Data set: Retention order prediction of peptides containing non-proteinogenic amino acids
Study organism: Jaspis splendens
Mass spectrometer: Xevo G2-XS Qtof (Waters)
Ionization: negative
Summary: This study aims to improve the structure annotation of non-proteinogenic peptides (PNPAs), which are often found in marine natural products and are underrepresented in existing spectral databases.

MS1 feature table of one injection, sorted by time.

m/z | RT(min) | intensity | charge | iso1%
136.892 | 10.88 | 2.9e2 | - | -
299.263 | 10.88 | 4.1e2 | - | -
178.844 | 10.88 | 3.9e2 | - | -
1008.728 | 10.88 | 3.6e2 | 1 | 87
199.849 | 10.88 | 3.0e2 | - | -
297.732 | 10.89 | 2.9e2 | - | -
649.438 | 10.89 | 2.8e2 | - | -
339.199 | 10.89 | 4.8e2 | - | -
118.928 | 10.89 | 3.4e2 | - | -
649.446 | 10.89 | 2.9e2 | - | -
199.810 | 10.89 | 6.2e2 | - | -
297.243 | 10.89 | 4.9e2 | - | -
234.823 | 10.90 | 4.0e2 | - | -
299.257 | 10.90 | 3.8e2 | - | -
325.188 | 10.90 | 2.9e2 | - | -
339.204 | 10.90 | 6.0e2 | 1 | 17
271.229 | 10.90 | 5.8e2 | - | -
401.091 | 10.90 | 5.8e2 | - | -
217.855 | 10.90 | 3.4e2 | - | -
401.082 | 10.90 | 3.6e2 | - | -
649.432 | 10.90 | 3.2e2 | - | -
102.940 | 10.90 | 3.0e2 | - | -
118.929 | 10.90 | 3.4e2 | - | -
216.861 | 10.91 | 5.3e2 | - | -
377.271 | 10.91 | 2.8e2 | - | -
329.041 | 10.93 | 2.8e2 | - | -
114.934 | 10.93 | 5.0e2 | - | -
297.250 | 10.93 | 4.9e2 | 2 | 29
637.146 | 10.93 | 6.2e2 | - | -
98.939 | 10.93 | 4.3e2 | - | -
112.987 | 10.93 | 3.7e2 | - | -
295.736 | 10.93 | 3.5e2 | - | -
228.854 | 10.94 | 2.7e2 | - | -
136.893 | 10.94 | 3.2e2 | - | -
265.124 | 10.94 | 2.8e2 | - | -
295.743 | 10.94 | 3.7e2 | - | -
1008.721 | 10.94 | 2.8e2 | 1 | 86
297.738 | 10.94 | 4.9e2 | - | -
112.983 | 10.95 | 5.5e2 | - | -
377.284 | 10.95 | 3.8e2 | - | -
299.730 | 10.95 | 3.1e2 | - | -
98.943 | 10.95 | 3.3e2 | - | -
102.930 | 10.95 | 2.9e2 | - | -
297.245 | 10.95 | 3.8e2 | - | -
234.820 | 10.96 | 4.4e2 | - | -
145.927 | 10.96 | 4.0e2 | - | -
102.934 | 10.96 | 4.0e2 | - | -
102.937 | 10.96 | 4.0e2 | - | -
713.183 | 10.96 | 3.4e2 | - | -
278.181 | 10.96 | 2.9e2 | - | -
492.115 | 10.96 | 2.7e2 | - | -
98.938 | 10.96 | 4.8e2 | - | -
297.734 | 10.97 | 5.5e2 | - | -
301.040 | 10.97 | 2.7e2 | - | -
216.854 | 10.97 | 6.3e2 | - | -
295.737 | 10.97 | 5.9e2 | - | -
339.200 | 10.97 | 3.4e2 | - | -
236.819 | 10.97 | 3.1e2 | - | -
198.863 | 10.97 | 2.7e2 | - | -
216.863 | 10.97 | 3.4e2 | - | -
278.186 | 10.97 | 3.2e2 | - | -
263.168 | 10.98 | 2.9e2 | - | -
297.247 | 10.98 | 3.8e2 | - | -
513.361 | 10.98 | 3.4e2 | - | -
299.257 | 10.98 | 3.4e2 | - | -
201.857 | 10.98 | 3.4e2 | - | -
377.271 | 10.98 | 4.8e2 | - | -
278.182 | 10.99 | 3.1e2 | - | -
713.194 | 10.99 | 5.0e2 | - | -
112.985 | 10.99 | 4.1e2 | - | -
182.990 | 10.99 | 3.7e2 | - | -
638.159 | 10.99 | 3.1e2 | - | -
201.804 | 10.99 | 2.8e2 | - | -
145.923 | 10.99 | 3.0e2 | - | -
637.169 | 11.00 | 5.3e2 | 1 | 49
228.853 | 11.00 | 4.9e2 | - | -
98.942 | 11.00 | 5.9e2 | - | -
299.736 | 11.00 | 3.2e2 | - | -
160.841 | 11.00 | 2.8e2 | - | -
199.813 | 11.00 | 5.4e2 | - | -
199.856 | 11.01 | 2.7e2 | - | -
299.261 | 11.01 | 5.5e2 | - | -
182.989 | 11.01 | 5.3e2 | - | -
297.244 | 11.01 | 4.9e2 | - | -
201.861 | 11.01 | 3.1e2 | - | -
299.732 | 11.01 | 4.7e2 | - | -
234.823 | 11.01 | 6.2e2 | - | -
201.800 | 11.01 | 3.0e2 | - | -
101.942 | 11.01 | 6.1e2 | - | -
269.220 | 11.01 | 4.0e2 | - | -
263.164 | 11.01 | 2.9e2 | - | -
201.858 | 11.02 | 4.0e2 | - | -
176.842 | 11.02 | 3.2e2 | - | -
102.932 | 11.02 | 3.6e2 | - | -
377.275 | 11.02 | 5.7e2 | - | -
637.171 | 11.02 | 5.0e2 | - | -
169.880 | 11.02 | 2.7e2 | - | -
199.801 | 11.02 | 5.2e2 | - | -
117.927 | 11.02 | 5.3e2 | - | -
637.141 | 11.02 | 2.9e2 | - | -
